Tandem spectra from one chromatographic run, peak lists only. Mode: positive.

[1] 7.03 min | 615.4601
peak_mz: 89.070,101.088,113.058,117.087,127.142,133.087,172.788,174.118,175.106,175.138,214.154,223.101,233.173,251.176,252.173,273.176,299.206,310.199,311.303,328.234,336.741,337.230,357.736,367.266,368.241,373.253,384.353,397.256,448.273,449.258,597.442,598.421,599.399,606.936,607.429,607.942
Rel. Int.: 0.60,0.49,0.49,0.63,0.60,0.58,0.59,0.53,0.44,0.46,0.43,0.46,0.49,1.00,0.43,0.64,0.61,0.58,0.54,0.45,0.48,0.54,0.54,0.46,0.56,0.47,0.54,0.58,0.47,0.51,0.54,0.46,0.45,0.80,0.60,0.72

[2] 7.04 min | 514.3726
peak_mz: 131.069,133.086,140.070,140.105,143.105,177.113,208.900,239.116,241.158,245.148,251.205,256.249,279.149,283.202,291.961,298.742,320.755,329.196,329.276,334.189,351.283,364.783,388.174,397.223,399.275,400.300,417.740,458.184,471.337,473.208,505.880,506.331,508.315,512.429,514.366,514.380
Rel. Int.: 0.21,0.27,0.20,0.27,0.21,1.00,0.25,0.20,0.22,0.24,0.23,0.25,0.23,0.25,0.24,0.23,0.30,0.28,0.25,0.22,0.28,0.27,0.20,0.26,0.73,0.20,0.20,0.24,0.25,0.20,0.22,0.21,0.28,0.23,0.32,0.35

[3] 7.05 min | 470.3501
peak_mz: 80.058,82.947,83.087,89.055,89.072,102.069,133.086,163.108,177.104,183.202,196.146,199.118,203.154,221.136,239.153,243.157,263.153,276.171,318.209,320.748,362.216,362.308,370.734,371.309,371.744,373.190,373.212,387.290,439.861,441.284,461.828,462.328,462.812,464.320,464.800,470.353
Rel. Int.: 0.50,0.39,0.44,0.40,0.42,0.41,0.87,0.38,0.79,0.37,0.38,0.39,0.46,0.36,0.42,0.35,0.43,0.37,0.41,0.36,0.39,0.35,0.84,0.36,0.76,0.58,0.42,0.35,0.39,0.42,0.62,0.96,0.50,0.65,0.72,1.00

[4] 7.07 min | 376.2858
peak_mz: 90.974,105.073,113.139,135.115,140.068,168.842,188.114,195.120,216.939,217.150,258.924,280.910,295.263,318.047,365.316
Rel. Int.: 0.64,0.70,0.87,0.67,0.48,0.09,0.81,0.90,0.20,0.29,0.68,0.81,0.30,0.78,1.00

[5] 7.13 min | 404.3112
peak_mz: 85.097,89.056,102.117,107.088,109.097,114.095,133.088,142.160,166.100,177.109,219.117,221.129,221.226,243.139,254.141,271.252,289.251,291.687,296.180,304.707,309.197,311.283,332.401,332.702,334.179,334.357,341.307,342.127,344.912,361.228,371.187,380.157,384.986,386.232,396.305,398.279
Rel. Int.: 0.12,0.37,0.52,0.35,0.53,0.42,0.56,0.42,0.55,0.37,0.38,0.40,0.40,0.48,0.41,0.54,0.14,0.21,1.00,0.53,0.24,0.55,0.12,0.51,0.14,0.18,0.41,0.26,0.34,0.37,0.25,0.13,0.35,0.17,0.45,0.45

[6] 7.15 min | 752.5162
peak_mz: 140.065,157.089,177.109,181.118,217.112,226.950,227.191,247.189,255.160,264.054,267.100,271.976,302.808,367.190,377.205,397.206,415.226,441.297,559.280,559.351,571.504,583.001,615.383,622.321,672.505,695.453,703.471,719.421,731.517,739.799,748.528,749.471,749.537,749.594,750.707,752.511
Rel. Int.: 0.28,0.21,0.29,0.25,0.18,0.29,0.27,0.27,0.21,0.25,0.20,0.27,0.35,0.33,0.24,0.44,0.19,0.21,0.21,0.25,0.23,0.18,0.38,0.18,0.21,0.18,0.27,0.22,0.21,0.21,0.24,0.18,0.25,0.18,0.18,1.00

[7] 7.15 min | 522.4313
peak_mz: 101.095,102.093,111.112,117.087,125.099,133.087,145.121,146.129,157.126,166.125,173.079,175.135,175.989,187.147,195.117,217.179,218.182,244.166,262.199,271.268,283.257,330.403,341.197,341.296,345.296,439.854,454.313,489.297,503.354,503.885,505.421,507.376,507.506,509.402,520.341,522.439
Rel. Int.: 0.26,0.28,0.25,0.32,0.26,0.32,1.00,0.30,0.31,0.33,0.27,0.37,0.27,0.25,0.27,0.51,0.28,0.25,0.31,0.29,0.29,0.26,0.25,0.25,0.42,0.26,0.28,0.26,0.35,0.25,0.49,0.28,0.31,0.26,0.34,0.50

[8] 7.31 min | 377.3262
peak_mz: 88.913,89.059,95.089,101.922,115.097,132.984,133.083,142.899,151.064,151.093,177.112,177.165,195.114,196.127,203.177,233.081,265.256,271.268,312.270,317.254,337.090,359.797,362.302,373.186
Rel. Int.: 0.52,1.00,0.37,0.63,0.58,0.33,0.86,0.14,0.43,0.37,0.61,0.18,0.59,0.49,0.55,0.38,0.65,0.41,0.36,0.47,0.49,0.42,0.60,0.38

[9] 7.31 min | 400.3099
peak_mz: 91.054,140.104,155.181,171.136,189.114,191.035,205.117,262.709,270.284,280.011,280.214,296.296,311.297,312.281,321.977,326.678,343.290,373.370,395.227,396.659,400.306
Rel. Int.: 0.43,0.22,0.41,0.66,0.39,0.46,0.13,0.17,0.33,0.42,0.28,0.34,0.55,0.27,0.40,0.08,0.17,0.22,0.19,0.11,1.00

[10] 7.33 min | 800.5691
peak_mz: 109.101,110.098,117.091,133.085,140.071,177.124,189.160,193.187,199.165,213.178,215.125,216.933,219.211,245.227,247.233,281.247,282.243,282.338,289.163,322.341,334.289,353.311,380.921,414.328,423.229,423.315,441.215,444.214,539.396,630.372,751.472,782.477,783.561,796.571,798.541,800.566
Rel. Int.: 0.26,0.38,0.35,0.66,0.34,0.28,0.30,0.33,0.31,0.30,0.38,0.29,0.47,0.27,0.26,0.98,0.69,0.33,0.29,0.30,0.32,0.34,0.31,0.27,0.29,0.29,0.30,0.27,0.30,0.27,0.27,0.28,0.38,0.29,0.31,1.00

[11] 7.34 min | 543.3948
peak_mz: 85.103,115.074,117.087,125.101,131.068,133.081,134.092,151.935,177.107,179.030,220.946,227.117,231.119,243.144,244.170,255.170,262.858,265.157,266.172,271.203,303.182,327.195,387.253,413.822,444.268,447.261,450.757,487.321,499.344,506.298,508.909,523.366,523.430,524.410,534.883,535.916
Rel. Int.: 0.40,0.28,0.28,0.53,0.32,1.00,0.35,0.30,0.43,0.39,0.29,0.38,0.36,0.51,0.55,0.31,0.29,0.37,0.39,0.30,0.31,0.30,0.30,0.30,0.29,0.32,0.34,0.34,0.37,0.39,0.34,0.40,0.30,0.41,0.38,0.36

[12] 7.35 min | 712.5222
peak_mz: 89.054,107.082,109.105,133.084,142.903,163.146,185.159,189.160,204.940,215.148,227.185,263.164,275.159,281.247,282.252,283.259,286.068,295.252,309.193,326.275,329.190,365.031,377.178,379.330,414.327,421.443,436.786,442.217,567.230,647.142,647.456,672.995,695.464,698.519,708.384,712.521
Rel. Int.: 0.20,0.20,0.22,0.32,0.18,0.14,0.15,0.15,0.15,0.21,0.19,0.22,0.17,0.88,0.32,0.16,0.14,0.16,0.14,0.23,0.15,0.14,0.17,0.15,0.18,0.19,0.15,0.18,0.16,0.15,0.14,0.16,0.27,0.17,0.14,1.00

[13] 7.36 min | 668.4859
peak_mz: 89.061,95.083,100.959,103.868,115.084,121.102,133.086,134.082,135.122,153.120,171.131,219.220,255.242,278.898,281.249,282.255,285.080,298.197,310.694,312.126,329.818,336.090,337.115,337.151,339.294,394.883,397.772,416.110,419.266,437.227,507.116,528.280,635.378,640.947,651.447,653.454
Rel. Int.: 0.60,0.50,0.71,0.80,0.60,0.72,0.64,0.49,0.81,0.53,0.76,0.55,0.46,0.64,1.00,0.66,0.79,0.75,0.57,0.62,0.57,0.84,0.54,0.47,0.59,0.57,0.55,0.44,0.46,0.48,0.54,0.57,0.50,0.50,0.49,0.54

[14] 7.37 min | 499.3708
peak_mz: 76.074,81.067,104.111,111.049,114.135,133.086,151.007,177.111,195.214,221.125,232.136,250.198,265.169,276.151,283.178,285.264,296.014,331.172,343.226,345.813,364.992,374.268,375.188,384.234,385.239,385.949,387.202,392.763,395.233,424.816,441.225,481.373,490.843,491.369,493.325,497.352
Rel. Int.: 0.45,0.28,0.29,0.37,0.36,1.00,0.29,0.40,0.28,0.38,0.36,0.27,0.34,0.33,0.28,0.36,0.27,0.36,0.29,0.26,0.33,0.34,0.33,0.32,0.28,0.29,0.29,0.36,0.48,0.27,0.39,0.35,0.39,0.33,0.28,0.31

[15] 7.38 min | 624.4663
peak_mz: 87.044,89.059,96.091,134.109,150.099,161.131,184.068,193.134,213.105,216.072,244.178,281.244,282.242,287.036,287.950,294.685,305.182,311.125,312.301,365.208,365.820,370.256,371.178,371.209,371.247,411.220,411.293,419.331,441.230,467.246,491.453,504.112,607.464,608.456,621.294,622.047
Rel. Int.: 0.39,0.44,0.63,0.53,0.53,0.47,0.40,0.51,0.51,0.37,0.35,1.00,0.40,0.35,0.36,0.57,0.38,0.40,0.56,0.34,0.43,0.35,0.36,0.52,0.41,0.44,0.35,0.40,0.39,0.38,0.50,0.41,0.36,0.50,0.43,0.40

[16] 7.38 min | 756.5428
peak_mz: 89.057,123.114,133.082,177.111,193.120,201.111,233.168,250.188,261.225,269.251,272.188,281.248,282.253,284.093,298.262,302.164,328.223,331.936,369.308,371.247,395.344,397.239,416.011,416.287,438.307,441.221,454.863,456.348,505.332,541.404,563.339,573.339,672.498,738.506,752.619,756.545
Rel. Int.: 0.41,0.28,0.49,0.42,0.34,0.37,0.38,0.30,0.42,0.29,0.45,1.00,0.43,0.46,0.29,0.31,0.30,0.37,0.39,0.32,0.33,0.33,0.48,0.38,0.32,0.31,0.40,0.36,0.42,0.37,0.35,0.39,0.37,0.29,0.47,0.38

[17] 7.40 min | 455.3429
peak_mz: 89.063,97.095,102.066,124.078,133.086,135.106,144.075,146.096,177.106,188.098,191.183,199.128,243.144,252.774,276.158,286.215,296.185,308.717,319.203,326.181,340.206,341.130,341.202,349.215,377.220,394.289,436.364,446.841,447.325,447.830,449.335,450.321,453.296
Rel. Int.: 0.52,0.41,0.40,0.40,0.40,0.51,0.47,0.62,0.42,0.88,0.36,0.44,0.69,0.45,0.43,0.42,0.38,0.44,0.49,0.35,0.42,0.36,0.35,0.45,0.36,0.45,0.39,1.00,0.37,0.80,0.51,0.61,0.36

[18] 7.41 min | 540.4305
peak_mz: 89.057,107.968,113.056,117.085,127.144,132.988,133.020,139.049,151.109,156.141,159.121,169.186,207.132,219.175,251.180,270.708,283.166,284.268,291.207,292.216,295.699,301.267,350.256,370.172,397.327,453.076,461.280,496.392,499.165,503.375,506.359,514.799,523.323,537.341,537.392,540.426
Rel. Int.: 0.41,0.51,0.46,0.48,0.39,0.52,0.53,0.43,0.50,0.46,0.46,0.46,0.42,0.39,0.42,0.41,0.48,0.42,0.42,0.56,0.44,0.55,0.36,0.48,0.39,0.37,0.37,0.42,0.37,0.56,0.38,0.46,0.38,0.57,0.36,1.00

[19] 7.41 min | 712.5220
peak_mz: 109.101,151.065,156.984,173.152,201.106,213.236,215.182,217.140,243.105,257.250,258.188,281.239,288.166,336.250,347.012,349.891,355.315,395.265,397.204,415.164,425.250,437.293,455.067,479.426,483.255,575.388,629.327,644.383,649.424,676.557,678.114,692.525,694.891,696.496,709.524,710.601
Rel. Int.: 0.60,0.55,0.49,0.45,1.00,0.64,0.31,0.32,0.32,0.39,0.34,0.48,0.63,0.62,0.36,0.63,0.31,0.29,0.36,0.36,0.40,0.28,0.39,0.34,0.33,0.31,0.35,0.34,0.29,0.50,0.29,0.27,0.41,0.28,0.42,0.32

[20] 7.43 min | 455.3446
peak_mz: 95.083,131.061,133.088,151.095,151.144,153.024,155.097,163.154,201.119,215.133,221.135,240.105,318.210,323.155,323.258,326.228,339.224,340.188,340.226,348.729,351.200,361.327,375.312,383.899,387.236,405.324,419.354,423.310,433.237,436.372,439.345,444.268,447.811,449.327,453.320,453.398
Rel. Int.: 1.00,0.50,0.46,0.44,0.56,0.44,0.44,0.40,0.50,0.40,0.62,0.56,0.45,0.58,0.44,0.40,0.50,0.55,0.44,0.42,0.54,0.67,0.44,0.62,0.41,0.47,0.54,0.52,0.40,0.50,0.41,0.47,0.44,0.69,0.68,0.52

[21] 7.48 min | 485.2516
peak_mz: 97.105,133.088,142.943,224.133,225.119,243.164,251.063,251.094,253.887,265.089,271.153,283.203,299.190,311.111,313.282,322.240,329.204,357.286,381.293,383.315,386.129,391.350,398.251,405.349,415.258,434.263,440.216,453.368,462.151,463.413,465.336,474.308,480.842,482.360,483.355,485.249
Rel. Int.: 0.22,0.31,0.28,0.22,0.23,0.21,0.21,0.37,0.16,0.28,0.24,0.30,0.15,0.26,0.21,0.18,0.21,0.21,0.15,0.22,0.13,0.15,0.17,0.16,0.15,0.19,0.13,0.18,0.19,0.17,0.27,0.22,0.16,0.16,0.35,1.00

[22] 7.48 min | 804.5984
peak_mz: 89.061,131.070,133.087,170.126,175.088,177.116,198.954,199.072,229.197,260.185,265.163,271.153,312.181,312.301,331.209,331.252,341.233,353.269,365.148,439.307,445.202,457.241,461.369,467.358,470.298,471.316,479.334,488.149,491.299,523.014,624.420,685.428,710.400,787.571,801.640,802.459
Rel. Int.: 1.00,0.96,0.88,0.62,0.78,0.88,0.67,0.71,0.73,0.63,0.56,0.62,0.74,0.63,0.60,0.63,0.60,0.66,0.60,0.66,0.77,0.59,0.66,0.74,0.63,0.59,0.81,0.73,0.67,0.58,0.58,0.62,0.63,0.75,0.64,0.73

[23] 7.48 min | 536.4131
peak_mz: 85.075,87.045,95.082,117.087,121.137,125.090,126.099,133.078,163.100,181.067,191.103,193.161,197.102,219.114,244.144,249.158,255.191,257.253,265.089,281.244,282.246,283.190,283.216,311.248,329.200,332.078,382.260,417.257,457.309,463.289,494.092,518.342,518.383,519.385,523.424,536.413
Rel. Int.: 0.53,0.54,0.39,0.50,0.55,0.38,0.41,0.53,0.39,0.36,0.42,0.48,0.41,0.41,0.48,0.44,0.36,0.45,0.45,0.86,0.42,0.52,0.34,0.50,0.35,0.43,0.35,0.38,0.43,0.37,0.41,0.45,0.40,0.45,0.40,1.00

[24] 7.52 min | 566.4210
peak_mz: 87.045,89.060,111.113,117.093,119.089,133.088,147.075,151.085,155.064,173.077,177.116,181.123,197.225,222.149,227.211,227.244,239.151,256.192,261.119,264.273,278.147,283.171,300.139,329.296,345.310,349.196,387.286,421.347,431.268,477.346,497.371,505.213,530.340,548.396,550.419,566.426
Rel. Int.: 0.41,0.66,0.31,0.33,0.33,0.68,0.35,0.35,0.33,0.33,0.26,0.29,0.28,0.31,0.33,0.36,0.36,0.28,0.28,0.28,0.34,0.26,0.28,0.29,0.38,0.32,0.27,0.37,0.31,0.38,0.30,0.32,0.35,0.39,0.28,1.00

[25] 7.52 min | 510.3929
peak_mz: 87.046,90.064,96.083,103.073,104.967,117.101,119.087,135.117,138.056,149.136,150.123,171.136,201.175,203.179,227.157,229.220,235.212,257.013,267.876,291.214,313.985,325.176,344.339,402.753,410.974,423.918,427.322,427.350,428.329,455.270,465.391,468.385,492.409,493.066,493.383,508.405
Rel. Int.: 0.50,0.60,0.77,0.60,0.81,0.47,0.46,0.73,0.52,0.72,0.70,0.63,0.65,0.56,0.55,0.54,0.49,0.46,0.47,0.70,0.54,0.52,0.49,0.59,0.46,0.55,1.00,0.66,0.60,0.62,0.69,0.52,0.54,0.64,0.56,0.55

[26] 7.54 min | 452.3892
peak_mz: 81.069,90.075,107.071,107.085,133.082,133.089,143.112,144.110,151.100,159.113,173.128,239.152,240.147,252.034,259.157,259.900,301.246,308.151,310.879,315.093,339.225,355.326,364.825,381.244,383.170,389.303,408.355,413.287,415.314,433.211,435.287,435.428,436.355,437.352,450.311,452.392
Rel. Int.: 0.44,0.29,0.37,0.27,0.33,0.32,0.33,0.33,0.39,0.44,0.34,0.63,0.42,0.41,0.28,0.34,0.24,0.37,0.34,0.41,0.39,0.28,0.33,0.32,0.35,0.33,0.24,0.39,0.35,0.27,0.29,0.31,0.35,0.44,1.00,0.25

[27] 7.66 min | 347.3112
peak_mz: 89.057,90.065,99.121,113.124,113.958,133.084,147.055,151.094,152.100,153.097,154.011,155.173,184.885,197.218,240.146,250.817,291.125,302.022,333.288,345.254
Rel. Int.: 1.00,0.39,0.58,0.28,0.22,0.37,0.60,0.64,0.39,0.32,0.20,0.23,0.32,0.26,0.25,0.31,0.14,0.45,0.19,0.32

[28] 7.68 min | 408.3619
peak_mz: 89.062,127.146,133.086,151.095,163.118,177.109,183.025,195.123,209.081,219.096,287.107,292.304,296.366,343.159,344.177,349.289,371.232,372.267,372.973,391.340,391.448,392.341,393.232,394.325,398.234
Rel. Int.: 0.24,0.30,0.10,0.22,0.25,0.16,0.07,0.47,0.12,0.27,0.21,0.31,0.38,0.22,0.21,0.28,0.18,0.07,0.20,1.00,0.10,0.64,0.15,0.14,0.27

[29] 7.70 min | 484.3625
peak_mz: 87.047,89.060,113.103,133.083,164.108,187.126,199.122,210.118,220.954,221.140,231.115,243.146,252.148,254.146,296.176,299.310,304.238,313.264,318.189,335.256,337.746,343.860,362.221,362.227,362.714,363.737,364.214,370.734,371.238,384.319,425.325,475.853,476.353,478.318,478.821,478.852
Rel. Int.: 0.34,0.74,0.30,0.56,0.30,0.32,0.31,0.45,0.39,0.62,0.30,0.29,0.34,0.65,0.31,0.33,0.29,0.29,0.61,0.29,0.32,0.36,0.53,0.88,0.29,0.38,0.29,0.40,0.35,0.32,0.36,0.86,1.00,0.33,0.36,0.29

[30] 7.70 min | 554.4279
peak_mz: 87.039,90.062,97.074,111.116,117.054,124.087,127.151,131.108,133.087,134.087,158.963,159.114,177.120,190.118,211.239,226.948,241.215,257.245,295.255,322.237,327.201,334.197,365.217,379.339,387.291,387.843,473.269,484.830,508.321,519.461,537.444,538.425,540.905,549.712,552.872,554.434
Rel. Int.: 0.16,0.17,0.17,0.17,0.18,0.25,0.17,0.18,0.26,0.16,0.22,0.17,0.18,0.20,0.18,0.20,0.21,0.16,0.20,0.19,0.21,0.25,0.19,0.18,0.22,0.20,0.17,0.19,0.26,0.18,0.31,0.19,0.18,0.17,0.24,1.00

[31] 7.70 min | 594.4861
peak_mz: 89.061,121.955,133.092,145.120,146.122,147.131,168.107,178.894,214.143,215.130,217.173,221.134,235.006,262.989,265.147,283.170,289.221,289.247,290.235,295.261,311.287,311.315,313.279,361.288,362.300,403.345,410.254,457.305,574.178,577.135,577.425,577.463,577.521,578.468,579.315,579.459
Rel. Int.: 0.27,0.16,0.24,1.00,0.23,0.23,0.18,0.16,0.18,0.27,0.20,0.21,0.23,0.19,0.25,0.16,0.34,0.37,0.18,0.69,0.21,0.25,0.21,0.17,0.17,0.17,0.18,0.32,0.18,0.17,0.19,0.21,0.22,0.20,0.17,0.29

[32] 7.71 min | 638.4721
peak_mz: 95.050,103.045,117.057,123.081,133.083,197.133,219.128,225.119,226.950,233.217,250.129,251.246,262.976,287.155,293.172,295.264,296.268,302.199,305.168,325.195,327.202,355.181,360.944,369.148,457.254,509.949,522.347,545.348,559.393,559.445,606.405,618.241,621.460,623.884,636.450,638.469
Rel. Int.: 0.49,0.49,0.45,0.40,0.41,0.31,0.46,0.41,0.38,0.46,0.36,0.47,0.31,0.33,0.37,0.90,0.57,0.37,0.44,0.31,0.31,0.30,0.35,0.31,0.53,0.32,0.54,0.35,0.41,0.36,0.40,0.33,0.35,0.45,0.41,1.00

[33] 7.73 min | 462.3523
peak_mz: 82.992,89.057,90.976,133.081,135.062,144.077,151.092,186.121,208.209,210.106,221.138,243.148,254.147,275.026,282.227,295.255,309.177,312.234,325.213,326.246,337.739,340.211,341.205,343.322,348.718,351.182,351.206,356.775,358.233,383.353,444.338,445.810,453.841,454.330,454.864,456.289
Rel. Int.: 0.40,0.36,0.35,0.79,0.36,0.39,0.64,0.47,0.33,0.32,0.81,0.41,0.36,0.34,0.33,0.32,0.32,0.31,0.63,0.36,0.31,0.74,0.52,0.33,0.65,0.49,0.69,0.40,0.39,0.37,0.31,0.40,0.57,1.00,0.54,0.38

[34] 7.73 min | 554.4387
peak_mz: 95.088,101.061,113.132,117.087,125.134,133.082,134.084,135.111,137.135,178.109,183.214,185.118,191.029,197.108,202.146,211.136,215.121,219.140,281.156,295.259,301.288,309.266,314.758,353.336,380.878,395.151,411.305,460.836,485.193,510.429,537.438,537.540,538.351,538.413,538.448,551.391
Rel. Int.: 0.48,0.45,0.53,0.49,0.91,0.84,0.48,0.42,0.36,0.50,0.40,0.58,0.33,0.43,0.35,0.41,0.47,0.40,0.40,0.40,0.32,0.36,0.37,0.35,0.31,0.37,0.35,0.40,0.50,0.34,1.00,0.45,0.37,0.40,0.33,0.41

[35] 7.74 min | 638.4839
peak_mz: 92.052,118.085,124.076,132.986,133.086,161.121,173.126,179.181,219.744,227.212,245.155,295.263,296.271,331.213,338.005,350.241,358.809,418.334,429.298,453.347,470.135,489.824,495.344,496.326,497.864,503.532,512.817,519.257,525.167,545.371,581.393,586.601,621.433,623.040,625.498,638.490
Rel. Int.: 0.16,0.31,0.22,0.24,0.43,0.24,0.26,0.28,0.24,0.22,0.25,1.00,0.25,0.18,0.17,0.21,0.15,0.19,0.15,0.15,0.16,0.20,0.17,0.17,0.18,0.18,0.17,0.29,0.15,0.26,0.15,0.16,0.15,0.15,0.27,0.18

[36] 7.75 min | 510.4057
peak_mz: 89.060,112.078,123.121,128.148,133.084,143.110,148.061,156.111,169.191,175.146,177.109,181.001,184.884,185.885,215.174,233.197,271.268,283.182,301.272,309.295,313.226,319.268,366.270,409.080,415.267,421.341,447.273,453.437,466.380,475.266,477.427,485.321,493.407,493.425,494.397,495.323
Rel. Int.: 0.66,0.64,0.62,0.53,0.65,0.79,0.51,0.49,0.51,0.52,0.55,0.48,0.51,0.58,0.48,0.55,0.64,0.56,0.52,0.47,0.75,0.48,0.60,0.62,0.56,0.62,0.55,0.58,0.49,0.67,0.58,0.91,0.60,1.00,0.49,0.51

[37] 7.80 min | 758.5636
peak_mz: 119.089,132.075,133.083,184.889,227.200,228.193,255.223,266.009,273.155,283.160,283.183,283.258,300.016,302.794,343.324,397.244,437.156,471.243,486.074,499.929,508.746,560.197,589.778,621.374,633.074,697.457,698.386,703.476,721.491,722.426,728.106,741.497,746.529,755.518,756.521,758.570
Rel. Int.: 0.27,0.24,0.29,0.29,0.43,0.23,0.23,0.27,0.26,0.26,0.19,1.00,0.20,0.22,0.52,0.21,0.27,0.25,0.23,0.31,0.33,0.25,0.22,0.21,0.25,0.22,0.21,0.19,0.22,0.22,0.20,0.42,0.36,0.24,0.20,0.65

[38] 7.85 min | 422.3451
peak_mz: 89.059,90.972,107.071,125.134,168.034,171.144,181.081,195.121,195.198,196.124,198.777,223.161,226.942,232.107,257.157,268.172,311.957,331.285,354.903,377.327,378.901,379.037,405.304,405.346,405.384,406.353,413.287,420.088
Rel. Int.: 0.43,0.35,0.41,0.25,0.18,0.30,0.29,1.00,0.14,0.34,0.20,0.37,0.26,0.30,0.36,0.14,0.29,0.32,0.52,0.43,0.19,0.44,0.27,0.56,0.39,0.33,0.18,0.33

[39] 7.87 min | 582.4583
peak_mz: 89.059,95.084,97.099,133.078,134.086,135.099,151.092,175.101,177.111,184.897,212.241,221.130,221.217,255.220,261.135,268.182,275.145,283.172,283.262,284.263,285.265,287.110,294.163,299.293,323.143,371.221,434.184,521.374,530.854,551.712,565.433,565.498,566.436,566.481,579.417,582.452
Rel. Int.: 0.05,0.05,0.07,0.10,0.06,0.05,0.05,0.05,0.05,0.05,0.06,0.07,0.04,0.05,0.06,0.05,0.05,0.05,1.00,0.35,0.15,0.05,0.05,0.05,0.04,0.07,0.05,0.06,0.05,0.04,0.25,0.05,0.13,0.05,0.05,0.29

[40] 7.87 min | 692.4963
peak_mz: 137.131,141.074,151.075,161.098,172.112,173.126,183.136,184.073,188.979,192.110,206.060,215.121,233.172,263.221,267.167,283.220,303.165,313.197,341.248,346.323,348.242,368.163,395.293,423.411,434.205,458.279,475.928,493.381,547.346,612.500,640.613,678.518,682.475,687.465,689.447,692.506
Rel. Int.: 0.74,0.49,0.88,0.32,0.38,0.43,0.53,0.54,0.31,0.55,0.46,1.00,0.43,0.46,0.45,0.38,0.39,0.31,0.56,0.34,0.49,0.51,0.34,0.46,0.40,0.31,0.31,0.40,0.36,0.31,0.55,0.33,0.41,0.64,0.42,0.76

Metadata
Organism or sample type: Homo sapiens
MS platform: maXis
Material: skin swab, Arm
Clinical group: healthy
Time: week 0.5
Method: C18 positive ESI, maXis Q-TOF
Treatment: personal products before study
Data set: BP-Microbiome Skin samples 12 volunteers
